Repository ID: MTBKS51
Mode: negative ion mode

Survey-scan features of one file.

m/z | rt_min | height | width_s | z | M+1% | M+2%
692.069 | 4.27 | 9.2e1 | 4 | - | - | -
693.078 | 4.27 | 7.1e1 | 4 | - | - | -
915.263 | 4.28 | 4.3e1 | 4 | - | - | -
262.072 | 4.28 | 4.2e1 | 3 | - | - | -
420.034 | 4.29 | 1.1e2 | 4 | - | - | -
235.120 | 4.29 | 8.2e1 | 3 | - | - | -
581.186 | 4.32 | 6.9e1 | 3 | - | - | -
740.219 | 4.36 | 4.5e1 | 4 | - | - | -
739.204 | 4.36 | 9.4e1 | 3 | - | - | -
753.223 | 4.38 | 2.0e2 | 4 | - | - | -
530.106 | 4.39 | 1.2e2 | 3 | 1 | 46 | -
179.056 | 4.39 | 4.7e1 | 3 | - | - | -
385.186 | 4.40 | 2.4e2 | 4 | - | - | -
475.170 | 4.40 | 8.5e1 | 4 | - | - | -
402.088 | 4.41 | 2.4e2 | 4 | - | - | -
431.189 | 4.41 | 6.4e1 | 3 | - | - | -
521.204 | 4.44 | 8.7e1 | 3 | - | - | -
798.327 | 4.47 | 4.7e1 | 3 | - | - | -
813.314 | 4.47 | 7.9e1 | 3 | 1 | 43 | -
479.060 | 4.52 | 8.2e2 | 3 | - | - | -
480.062 | 4.52 | 7.5e2 | 4 | 1 | 27 | 13
509.052 | 4.52 | 1.8e2 | 4 | - | - | -
1008.048 | 4.52 | 9.0e1 | 2 | - | - | -
955.135 | 4.52 | 7.0e1 | 2 | - | - | -
1025.279 | 4.52 | 4.6e1 | 2 | - | - | -
977.119 | 4.52 | 4.4e1 | 3 | - | - | -
477.045 | 4.52 | 3.7e3 | 2 | - | - | -
446.040 | 4.52 | 1.2e3 | 3 | - | - | -
447.049 | 4.52 | 8.1e2 | 3 | - | - | -
448.064 | 4.52 | 5.4e2 | 3 | - | - | -
575.978 | 4.52 | 1.8e2 | 3 | 1 | 37 | -
449.059 | 4.52 | 1.4e2 | 4 | - | - | -
547.988 | 4.52 | 6.6e1 | 3 | - | - | -
464.069 | 4.54 | 1.5e2 | 3 | - | - | -
510.052 | 4.56 | 5.8e1 | 6 | - | - | -
431.188 | 4.57 | 7.4e2 | 3 | - | - | -
530.106 | 4.57 | 2.7e2 | 4 | - | - | -
485.114 | 4.57 | 1.0e2 | 3 | - | - | -
824.292 | 4.57 | 8.0e1 | 2 | - | - | -
753.221 | 4.59 | 7.6e1 | 5 | - | - | -
116.927 | 4.60 | 5.9e1 | 49 | - | - | -
578.155 | 4.61 | 2.0e3 | 4 | 1 | 26 | 5
677.073 | 4.61 | 2.7e2 | 4 | 1 | 32 | 24
676.069 | 4.62 | 3.6e2 | 3 | - | - | -
677.079 | 4.62 | 2.7e2 | 4 | 1 | 32 | 24
1155.320 | 4.62 | 1.7e2 | 3 | 1 | 80 | -
640.148 | 4.62 | 7.1e1 | 3 | 1 | 31 | -
577.142 | 4.63 | 4.9e3 | 4 | - | - | -
633.268 | 4.63 | 5.2e1 | 4 | - | - | -
137.009 | 4.65 | 4.9e1 | 25 | - | - | -
565.188 | 4.66 | 1.1e2 | 4 | 1 | 36 | 15
385.110 | 4.66 | 7.9e1 | 3 | - | - | -
427.195 | 4.66 | 4.8e1 | 3 | - | - | -
607.160 | 4.68 | 5.0e1 | 4 | - | - | -
521.200 | 4.69 | 1.8e2 | 4 | - | - | -
329.137 | 4.69 | 1.3e2 | 3 | 1 | 22 | -
359.152 | 4.69 | 7.1e1 | 3 | - | - | -
454.018 | 4.74 | 6.4e1 | 3 | - | - | -
717.267 | 4.77 | 5.1e1 | 5 | - | - | -
533.162 | 4.79 | 1.1e2 | 4 | - | - | -
717.277 | 4.79 | 5.7e1 | 7 | - | - | -
341.121 | 4.80 | 2.6e2 | 4 | - | - | -
353.101 | 4.80 | 4.8e1 | 5 | - | - | -
389.125 | 4.81 | 8.0e1 | 5 | - | - | -
510.075 | 4.85 | 6.9e1 | 4 | - | - | -
474.150 | 4.87 | 5.9e1 | 3 | - | - | -
510.189 | 4.88 | 1.0e2 | 4 | - | - | -
732.056 | 4.90 | 2.0e3 | 4 | 1 | 61 | 20
703.108 | 4.90 | 4.5e2 | 4 | 1 | 37 | -
165.053 | 4.90 | 1.3e2 | 4 | - | - | -
702.112 | 4.90 | 1.1e2 | 6 | - | - | -
456.001 | 4.90 | 1.1e2 | 7 | - | - | -
728.065 | 4.90 | 1.1e2 | 5 | 1 | 55 | -
737.071 | 4.90 | 9.5e1 | 4 | - | - | -
1075.133 | 4.90 | 7.3e1 | 4 | - | - | -
309.103 | 4.90 | 7.1e1 | 4 | - | - | -
718.089 | 4.90 | 5.6e1 | 4 | - | - | -
338.067 | 4.90 | 5.6e1 | 5 | - | - | -
178.064 | 4.90 | 5.3e1 | 10 | - | - | -
180.078 | 4.90 | 4.7e1 | 6 | - | - | -
223.041 | 4.90 | 2.2e3 | 3 | - | - | -
339.071 | 4.90 | 7.8e2 | 4 | 1 | 20 | -
164.042 | 4.90 | 7.5e2 | 5 | - | - | -
224.063 | 4.90 | 6.8e2 | 5 | - | - | -
438.994 | 4.90 | 4.3e2 | 5 | 1 | 28 | 14
730.049 | 4.90 | 3.8e2 | 9 | - | - | -
208.035 | 4.90 | 3.5e2 | 4 | - | - | -
179.069 | 4.90 | 3.2e2 | 4 | - | - | -
701.124 | 4.90 | 2.1e2 | 4 | - | - | -
222.052 | 4.90 | 1.6e2 | 5 | - | - | -
225.063 | 4.90 | 1.5e2 | 4 | - | - | -
401.124 | 4.90 | 1.4e2 | 5 | - | - | -
223.418 | 4.90 | 1.4e2 | 2 | - | - | -
1073.146 | 4.90 | 1.1e2 | 5 | - | - | -
736.080 | 4.90 | 9.9e1 | 4 | - | - | -
1071.138 | 4.90 | 8.6e1 | 3 | 1 | 62 | -
147.045 | 4.90 | 7.2e1 | 4 | - | - | -
649.178 | 4.90 | 6.6e1 | 5 | - | - | -
1041.173 | 4.90 | 4.4e1 | 4 | - | - | -
677.128 | 4.91 | 1.9e3 | 6 | 1 | 35 | -
731.055 | 4.91 | 3.3e2 | 5 | - | - | -
149.024 | 4.91 | 1.5e2 | 5 | 1 | 16 | -
165.050 | 4.91 | 1.2e2 | 6 | - | - | -
1073.129 | 4.91 | 1.0e2 | 4 | - | - | -
561.120 | 4.91 | 9.7e1 | 5 | - | - | -
680.140 | 4.91 | 9.6e1 | 5 | - | - | -
445.116 | 4.91 | 7.8e1 | 8 | - | - | -
163.041 | 4.91 | 6.4e1 | 3 | - | - | -
178.061 | 4.91 | 6.2e1 | 8 | - | - | -
695.146 | 4.91 | 5.3e1 | 4 | - | - | -
207.027 | 4.91 | 4.5e1 | 5 | - | - | -
1076.158 | 4.91 | 4.3e1 | 2 | - | - | -
427.099 | 4.92 | 3.8e2 | 8 | 1 | 25 | -
149.022 | 4.92 | 1.3e2 | 5 | - | - | -
517.134 | 4.92 | 1.3e2 | 6 | 1 | 39 | -
421.993 | 4.92 | 9.1e1 | 7 | - | - | -
711.148 | 4.92 | 5.9e1 | 4 | - | - | -
768.035 | 4.92 | 5.6e1 | 4 | - | - | -
463.936 | 4.92 | 5.1e1 | 7 | - | - | -
395.005 | 4.93 | 6.8e1 | 4 | - | - | -
455.038 | 4.93 | 4.5e1 | 8 | - | - | -
577.151 | 4.96 | 1.3e2 | 3 | 1 | 37 | -
223.051 | 4.98 | 1.2e3 | 4 | - | - | -
420.985 | 4.98 | 6.3e1 | 4 | - | - | -
728.058 | 4.98 | 4.5e1 | 4 | - | - | -
133.012 | 4.99 | 5.9e2 | 4 | - | - | -
115.001 | 4.99 | 2.5e2 | 4 | - | - | -
526.003 | 4.99 | 5.7e1 | 4 | - | - | -
187.943 | 4.99 | 4.9e1 | 4 | - | - | -
679.146 | 5.00 | 1.2e2 | 4 | - | - | -
533.161 | 5.00 | 6.2e1 | 5 | - | - | -
143.951 | 5.00 | 4.2e1 | 3 | - | - | -
494.072 | 5.02 | 1.8e3 | 4 | 1 | 21 | 15
357.131 | 5.07 | 7.8e1 | 4 | 1 | 27 | -
389.118 | 5.09 | 4.3e1 | 6 | - | - | -
207.030 | 5.10 | 7.0e1 | 3 | - | - | -
417.112 | 5.12 | 1.2e2 | 3 | - | - | -
416.103 | 5.12 | 5.0e2 | 4 | - | - | -
418.106 | 5.12 | 7.5e1 | 3 | - | - | -
533.165 | 5.20 | 5.1e1 | 5 | 1 | 36 | -
353.100 | 5.20 | 4.3e1 | 6 | - | - | -
353.106 | 5.21 | 4.3e1 | 4 | - | - | -
500.152 | 5.27 | 8.7e1 | 5 | - | - | -
416.105 | 5.27 | 8.0e1 | 4 | - | - | -
501.156 | 5.27 | 7.2e1 | 5 | 1 | 28 | -
462.088 | 5.28 | 1.1e3 | 4 | 1 | 20 | 20
478.084 | 5.29 | 6.4e2 | 5 | - | - | -
480.087 | 5.29 | 1.2e2 | 4 | 1 | 20 | -
821.315 | 5.34 | 5.2e1 | 5 | 1 | 47 | -
837.319 | 5.35 | 5.8e1 | 4 | - | - | -
501.158 | 5.41 | 5.0e1 | 3 | - | - | -
385.149 | 5.42 | 4.7e1 | 4 | - | - | -
419.091 | 5.43 | 1.5e2 | 4 | - | - | -
591.167 | 5.44 | 9.7e2 | 5 | 1 | 32 | 8
500.158 | 5.44 | 1.1e2 | 6 | - | - | -
736.094 | 5.44 | 7.0e1 | 6 | - | - | -
446.046 | 5.46 | 5.1e1 | 5 | - | - | -
225.113 | 5.64 | 6.1e1 | 2 | - | - | -
775.325 | 5.73 | 5.1e1 | 6 | - | - | -
775.311 | 5.73 | 5.2e1 | 8 | 1 | 56 | -
663.263 | 5.73 | 5.0e1 | 6 | - | - | -
591.168 | 5.74 | 8.1e2 | 6 | 1 | 35 | 9
736.094 | 5.74 | 9.3e1 | 6 | - | - | -
601.266 | 5.75 | 9.9e1 | 6 | 1 | 43 | -
223.063 | 5.75 | 4.9e1 | 6 | - | - | -
430.122 | 5.93 | 8.3e1 | 4 | - | - | -
519.321 | 5.94 | 6.8e1 | 8 | - | - | -
476.104 | 6.00 | 1.1e3 | 6 | 1 | 24 | 21
492.101 | 6.01 | 7.7e2 | 7 | 1 | 23 | 17
353.103 | 6.04 | 6.3e1 | 5 | - | - | -
592.182 | 6.05 | 4.7e1 | 8 | - | - | -
591.165 | 6.06 | 1.4e2 | 8 | - | - | -
591.173 | 6.19 | 1.8e2 | 11 | 1 | 39 | -
519.316 | 6.27 | 8.5e1 | 8 | - | - | -
623.200 | 6.51 | 5.2e1 | 5 | - | - | -
137.008 | 6.57 | 4.3e1 | 21 | - | - | -
444.138 | 6.66 | 2.2e2 | 11 | 1 | 26 | 15
444.133 | 6.77 | 2.0e2 | 7 | - | - | -
444.133 | 6.89 | 4.9e1 | 5 | - | - | -
458.156 | 7.37 | 7.4e1 | 7 | - | - | -
458.150 | 7.49 | 6.1e1 | 6 | - | - | -
115.921 | 8.31 | 4.5e1 | 63 | - | - | -
115.920 | 8.72 | 4.8e1 | 4 | - | - | -
530.091 | 8.96 | 1.4e2 | 4 | 1 | 32 | -
530.086 | 9.00 | 1.1e2 | 13 | - | - | -
115.921 | 9.23 | 5.7e1 | 62 | - | - | -
530.082 | 9.33 | 4.8e1 | 9 | - | - | -
485.276 | 9.83 | 6.8e1 | 15 | - | - | -
531.283 | 9.85 | 7.7e1 | 10 | 1 | 30 | -
249.184 | 9.85 | 5.6e1 | 4 | - | - | -
115.920 | 9.87 | 6.4e1 | 19 | - | - | -
675.357 | 10.06 | 1.3e2 | 14 | - | - | -
676.366 | 10.10 | 5.2e1 | 9 | 1 | 33 | -
721.364 | 10.12 | 7.9e1 | 15 | - | - | -
485.275 | 10.29 | 4.7e1 | 5 | - | - | -
675.353 | 10.39 | 6.4e1 | 7 | 1 | 41 | -
675.359 | 10.58 | 6.8e1 | 11 | - | - | -
721.358 | 10.58 | 5.2e1 | 5 | - | - | -
265.147 | 11.37 | 6.8e1 | 6 | - | - | -
311.171 | 12.61 | 7.5e1 | 22 | - | - | -
485.281 | 12.75 | 4.7e1 | 10 | - | - | -
100.932 | 12.84 | 4.7e1 | 49 | - | - | -
134.894 | 12.92 | 4.3e1 | 25 | - | - | -
311.167 | 12.94 | 5.1e1 | 9 | - | - | -
485.281 | 12.95 | 5.7e1 | 17 | - | - | -
134.896 | 13.23 | 4.4e1 | 20 | - | - | -
485.274 | 13.50 | 6.4e1 | 4 | - | - | -
485.289 | 13.56 | 5.1e1 | 4 | - | - | -
485.277 | 13.63 | 5.3e1 | 6 | - | - | -
737.408 | 13.87 | 6.7e1 | 19 | - | - | -
134.894 | 14.35 | 6.4e1 | 54 | - | - | -
117.927 | 14.35 | 4.5e1 | 20 | - | - | -
405.267 | 14.56 | 5.5e1 | 6 | - | - | -
325.182 | 14.58 | 4.9e1 | 9 | - | - | -
199.854 | 14.65 | 4.4e1 | 10 | - | - | -
405.263 | 14.66 | 5.3e1 | 3 | - | - | -
821.462 | 14.67 | 4.7e1 | 4 | - | - | -
325.184 | 14.68 | 4.9e1 | 6 | - | - | -
765.444 | 14.83 | 5.3e1 | 4 | - | - | -
199.853 | 14.86 | 5.4e1 | 6 | - | - | -
117.927 | 14.86 | 4.9e1 | 22 | - | - | -
144.923 | 14.90 | 5.2e1 | 15 | - | - | -
199.856 | 14.93 | 4.6e1 | 3 | - | - | -
200.858 | 15.01 | 5.3e1 | 8 | - | - | -
823.483 | 15.09 | 5.5e1 | 8 | 1 | 64 | -
759.468 | 15.10 | 1.3e2 | 5 | 1 | 59 | -
821.473 | 15.10 | 6.7e1 | 8 | 1 | 63 | -
200.860 | 15.10 | 5.5e1 | 4 | - | - | -
527.289 | 15.11 | 5.5e1 | 7 | - | - | -
619.254 | 15.12 | 4.2e1 | 8 | 1 | 60 | -
777.477 | 15.14 | 7.7e1 | 7 | 1 | 59 | -
761.484 | 15.18 | 1.0e2 | 7 | - | - | -
117.927 | 15.18 | 8.5e1 | 16 | - | - | -
807.486 | 15.20 | 1.0e2 | 4 | - | - | -
293.176 | 15.21 | 4.7e1 | 2 | - | - | -
395.261 | 15.22 | 6.5e1 | 8 | - | - | -
144.923 | 15.22 | 5.9e1 | 58 | - | - | -
125.928 | 15.24 | 4.6e1 | 14 | - | - | -
216.854 | 15.26 | 6.2e1 | 20 | - | - | -
949.549 | 15.31 | 5.2e1 | 7 | 1 | 68 | -
805.487 | 15.32 | 5.9e1 | 4 | - | - | -
759.468 | 15.33 | 2.2e2 | 7 | 1 | 51 | 17
117.926 | 15.33 | 1.0e2 | 61 | - | - | -
293.179 | 15.35 | 4.4e1 | 8 | - | - | -
591.263 | 15.36 | 5.9e1 | 7 | - | - | -
114.937 | 15.37 | 4.5e1 | 20 | - | - | -
807.494 | 15.42 | 5.0e1 | 5 | - | - | -
114.933 | 15.42 | 4.3e1 | 6 | - | - | -
125.930 | 15.43 | 4.5e1 | 13 | - | - | -
791.494 | 15.45 | 1.2e2 | 6 | 1 | 48 | -
405.268 | 15.47 | 1.2e2 | 102 | 1 | 25 | -
116.924 | 15.47 | 4.0e2 | 112 | - | - | -
759.469 | 15.52 | 8.9e1 | 3 | 1 | 50 | 27
216.854 | 15.54 | 6.1e1 | 22 | - | - | -
125.931 | 15.61 | 5.1e1 | 6 | - | - | -
791.504 | 15.64 | 4.4e1 | 4 | - | - | -
199.851 | 15.70 | 1.1e2 | 18 | - | - | -
274.787 | 15.71 | 4.3e1 | 8 | - | - | -
125.929 | 15.74 | 4.6e1 | 23 | - | - | -
113.927 | 15.78 | 4.8e1 | 51 | - | - | -
199.850 | 15.79 | 1.0e2 | 5 | - | - | -
355.156 | 15.85 | 5.8e1 | 5 | - | - | -
199.851 | 15.93 | 1.2e2 | 32 | - | - | -
101.932 | 15.93 | 5.2e1 | 46 | - | - | -
468.321 | 15.94 | 5.2e1 | 5 | - | - | -
467.313 | 15.97 | 1.3e2 | 9 | - | - | -
835.523 | 15.98 | 7.0e1 | 5 | - | - | -
789.512 | 15.98 | 5.1e1 | 4 | - | - | -
201.860 | 15.99 | 4.2e1 | 5 | - | - | -
200.857 | 16.02 | 1.4e2 | 93 | - | - | -
113.926 | 16.04 | 5.2e1 | 18 | - | - | -
293.178 | 16.04 | 4.3e1 | 36 | - | - | -
216.853 | 16.05 | 4.6e1 | 12 | - | - | -
787.498 | 16.10 | 8.8e1 | 5 | 1 | 53 | -
101.932 | 16.17 | 5.0e1 | 19 | - | - | -
481.330 | 16.19 | 5.0e1 | 7 | - | - | -
683.504 | 16.24 | 2.2e2 | 13 | - | - | -
134.895 | 16.25 | 8.9e1 | 97 | - | - | -
234.819 | 16.27 | 5.1e1 | 24 | - | - | -
684.507 | 16.30 | 1.1e2 | 13 | - | - | -
572.430 | 16.34 | 2.5e2 | 14 | - | - | -
113.926 | 16.34 | 4.8e1 | 10 | - | - | -
605.273 | 16.35 | 5.2e2 | 3 | 1 | 42 | 12
653.262 | 16.35 | 1.5e2 | 5 | 1 | 53 | -
637.262 | 16.35 | 1.3e2 | 4 | - | - | -
669.253 | 16.35 | 6.7e1 | 4 | - | - | -
636.253 | 16.35 | 6.4e1 | 4 | - | - | -
671.258 | 16.35 | 5.9e1 | 4 | - | - | -
811.509 | 16.35 | 4.8e1 | 5 | 1 | 46 | -
653.256 | 16.36 | 1.2e2 | 4 | 1 | 65 | -
573.433 | 16.37 | 1.1e2 | 15 | - | - | -
134.892 | 16.39 | 6.5e1 | 4 | - | - | -
953.546 | 16.40 | 7.1e2 | 5 | 1 | 54 | 19
907.540 | 16.40 | 1.8e2 | 4 | 1 | 55 | 19
841.467 | 16.40 | 1.1e2 | 4 | - | - | -
943.521 | 16.40 | 8.5e1 | 5 | 1 | 71 | 49
847.435 | 16.40 | 7.5e1 | 5 | 1 | 44 | -
881.488 | 16.40 | 1.6e2 | 4 | 1 | 51 | -
841.451 | 16.40 | 1.0e2 | 4 | 1 | 55 | 18
801.427 | 16.41 | 5.8e1 | 6 | 1 | 67 | -
101.931 | 16.44 | 4.9e1 | 15 | - | - | -
495.312 | 16.45 | 1.9e2 | 5 | 1 | 39 | -
683.508 | 16.47 | 7.2e1 | 9 | - | - | -
113.927 | 16.52 | 4.6e1 | 9 | - | - | -
101.932 | 16.56 | 4.5e1 | 30 | - | - | -
451.318 | 16.58 | 9.9e2 | 4 | 1 | 34 | 6
683.503 | 16.58 | 4.5e1 | 5 | - | - | -
467.347 | 16.61 | 8.5e1 | 3 | - | - | -
683.499 | 16.75 | 4.3e1 | 4 | - | - | -
683.508 | 16.77 | 4.3e1 | 8 | - | - | -
465.339 | 16.85 | 4.4e1 | 3 | - | - | -
763.576 | 16.86 | 4.8e1 | 7 | - | - | -
437.340 | 16.91 | 3.8e2 | 4 | 1 | 36 | -
805.611 | 16.91 | 4.5e1 | 12 | - | - | -
763.576 | 16.94 | 4.6e1 | 5 | - | - | -
112.985 | 16.96 | 1.5e2 | 95 | - | - | -
835.520 | 16.97 | 5.3e1 | 4 | - | - | -
485.279 | 16.97 | 4.7e1 | 4 | - | - | -
792.490 | 16.98 | 4.5e3 | 4 | 1 | 26 | 6
1537.992 | 16.98 | 2.2e2 | 4 | 1 | 84 | 54
837.495 | 16.98 | 8.2e1 | 4 | 1 | 48 | 25
773.479 | 16.98 | 5.1e1 | 3 | - | - | -
791.471 | 16.99 | 1.0e4 | 2 | - | - | -
719.431 | 16.99 | 1.3e3 | 5 | 1 | 42 | 12
679.401 | 16.99 | 9.5e2 | 4 | 1 | 40 | -
745.485 | 16.99 | 6.1e2 | 4 | 1 | 44 | 13
685.377 | 16.99 | 6.0e2 | 4 | 1 | 37 | 10
781.463 | 16.99 | 4.7e2 | 5 | 1 | 51 | 52
1492.992 | 16.99 | 1.5e2 | 4 | 1 | 44 | -
808.479 | 16.99 | 1.5e2 | 5 | 1 | 50 | 22
845.416 | 16.99 | 1.0e2 | 5 | - | - | -
765.438 | 16.99 | 7.3e1 | 3 | - | - | -
513.304 | 16.99 | 6.9e1 | 5 | - | - | -
249.185 | 16.99 | 6.4e1 | 5 | - | - | -
613.317 | 16.99 | 6.1e1 | 5 | - | - | -
725.404 | 16.99 | 5.8e1 | 5 | - | - | -
737.359 | 16.99 | 5.7e1 | 4 | - | - | -
621.361 | 16.99 | 4.4e1 | 6 | - | - | -
639.373 | 17.00 | 2.0e2 | 5 | 1 | 41 | 13
277.219 | 17.00 | 8.6e1 | 5 | - | - | -
653.354 | 17.00 | 6.5e1 | 5 | 1 | 39 | -
655.371 | 17.00 | 6.2e1 | 4 | - | - | -
693.381 | 17.00 | 5.8e1 | 5 | - | - | -
755.417 | 17.00 | 5.6e1 | 4 | - | - | -
573.294 | 17.01 | 4.5e1 | 3 | - | - | -
683.499 | 17.03 | 4.3e1 | 5 | 1 | 55 | -
981.574 | 17.04 | 8.7e2 | 6 | 1 | 52 | 21
935.573 | 17.04 | 1.8e2 | 7 | 1 | 49 | -
971.548 | 17.04 | 1.3e2 | 5 | - | - | -
495.345 | 17.04 | 8.8e1 | 6 | 1 | 49 | -
998.553 | 17.04 | 5.8e1 | 7 | - | - | -
113.926 | 17.04 | 5.0e1 | 64 | - | - | -
465.329 | 17.05 | 1.9e3 | 3 | 1 | 37 | 8
115.915 | 17.05 | 4.8e2 | 171 | - | - | -
1049.566 | 17.05 | 6.7e1 | 8 | - | - | -
1049.550 | 17.06 | 6.8e1 | 4 | - | - | -
101.932 | 17.06 | 6.0e1 | 19 | - | - | -
909.514 | 17.06 | 1.5e2 | 9 | 1 | 60 | -
234.823 | 17.06 | 4.6e1 | 5 | - | - | -
875.468 | 17.07 | 8.2e1 | 9 | - | - | -
144.924 | 17.07 | 7.5e1 | 6 | - | - | -
955.540 | 17.07 | 4.3e1 | 5 | - | - | -
479.316 | 17.08 | 2.6e2 | 3 | 1 | 33 | -
869.488 | 17.08 | 1.2e2 | 11 | 1 | 51 | 19
875.452 | 17.08 | 8.2e1 | 6 | 1 | 51 | -
697.510 | 17.08 | 7.1e1 | 7 | - | - | -
763.580 | 17.09 | 5.3e1 | 5 | - | - | -
829.457 | 17.10 | 6.6e1 | 7 | - | - | -
481.330 | 17.15 | 3.3e2 | 6 | 1 | 36 | -
136.892 | 17.16 | 9.8e1 | 48 | - | - | -
218.825 | 17.16 | 4.4e1 | 5 | - | - | -
199.851 | 17.17 | 8.8e1 | 27 | - | - | -
144.923 | 17.17 | 6.6e1 | 10 | - | - | -
200.857 | 17.18 | 1.4e2 | 28 | - | - | -
234.817 | 17.18 | 4.9e1 | 4 | - | - | -
451.353 | 17.19 | 4.7e2 | 3 | - | - | -
805.612 | 17.22 | 4.4e1 | 8 | - | - | -
763.585 | 17.23 | 5.7e1 | 5 | - | - | -
669.525 | 17.24 | 2.2e2 | 7 | 1 | 58 | 22
670.520 | 17.24 | 1.3e2 | 7 | 1 | 38 | -
805.615 | 17.29 | 5.2e1 | 13 | - | - | -
100.931 | 17.33 | 2.7e2 | 164 | - | - | -
134.893 | 17.34 | 2.4e2 | 48 | 1 | 15 | -
451.337 | 17.34 | 7.2e1 | 10 | - | - | -
763.582 | 17.36 | 6.2e1 | 3 | - | - | -
669.520 | 17.37 | 4.4e1 | 3 | - | - | -
697.511 | 17.39 | 8.3e1 | 9 | 1 | 46 | 55
405.266 | 17.39 | 1.4e2 | 31 | - | - | -
793.507 | 17.43 | 3.6e2 | 4 | 1 | 50 | -
467.322 | 17.43 | 6.1e1 | 7 | - | - | -
721.443 | 17.45 | 4.6e1 | 5 | - | - | -
819.519 | 17.48 | 2.6e3 | 3 | 1 | 47 | 16
773.515 | 17.48 | 1.5e2 | 3 | - | - | -
812.487 | 17.48 | 5.8e1 | 3 | - | - | -
747.465 | 17.49 | 4.9e2 | 3 | 1 | 48 | 17
707.433 | 17.49 | 3.9e2 | 3 | 1 | 46 | 16
809.491 | 17.49 | 3.1e2 | 4 | 1 | 49 | 44
713.407 | 17.49 | 2.5e2 | 4 | - | - | -
667.406 | 17.49 | 1.6e2 | 3 | 1 | 35 | -
836.516 | 17.49 | 5.3e1 | 5 | - | - | -
